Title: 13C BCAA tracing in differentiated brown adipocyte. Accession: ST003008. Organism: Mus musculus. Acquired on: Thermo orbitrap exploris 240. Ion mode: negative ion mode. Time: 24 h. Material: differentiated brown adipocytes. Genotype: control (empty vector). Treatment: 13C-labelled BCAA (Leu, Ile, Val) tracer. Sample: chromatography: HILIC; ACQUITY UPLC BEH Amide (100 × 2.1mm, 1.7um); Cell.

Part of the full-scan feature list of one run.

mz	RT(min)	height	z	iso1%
143.9915	1.43	7.7e4	-	-
161.0455	1.44	5.9e5	-	-
123.9752	1.44	4.6e5	-	-
337.0240	1.44	4.3e5	-	-
206.9616	1.44	4.0e5	-	-
203.0886	1.44	1.2e5	-	-
166.0622	1.44	1.2e5	-	-
277.0930	1.44	1.1e5	-	-
141.9897	1.44	8.9e4	-	-
109.9421	1.44	8.8e4	-	-
156.0015	1.44	8.6e4	-	-
351.0041	1.46	9.7e5	-	-
353.0012	1.46	7.0e5	-	-
190.9579	1.46	4.1e5	-	-
205.0347	1.46	3.5e5	-	-
115.0428	1.46	2.1e5	-	-
209.0125	1.46	2.0e5	-	-
273.9552	1.46	1.3e5	-	-
394.9229	1.46	1.3e5	-	-
188.9354	1.46	1.2e5	-	-
281.1245	1.46	1.0e5	-	-
311.1689	1.46	7.5e4	-	-
331.9980	1.47	1.1e6	1	12
91.0586	1.47	7.5e5	-	-
101.0244	1.47	6.0e5	-	-
305.0121	1.47	2.1e5	-	-
235.9849	1.47	1.3e5	-	-
392.9259	1.47	1.3e5	-	-
201.0071	1.47	1.2e5	-	-
352.9269	1.47	1.2e5	-	-
457.3035	1.47	1.1e5	-	-
277.0139	1.47	9.1e4	-	-
106.0776	1.48	7.4e5	-	-
112.0041	1.48	3.4e5	-	-
246.9588	1.48	2.8e5	-	-
347.9712	1.48	2.4e5	-	-
197.0435	1.48	1.4e5	-	-
335.9921	1.48	1.3e5	-	-
188.9675	1.48	1.2e5	-	-
239.0773	1.48	1.2e5	-	-
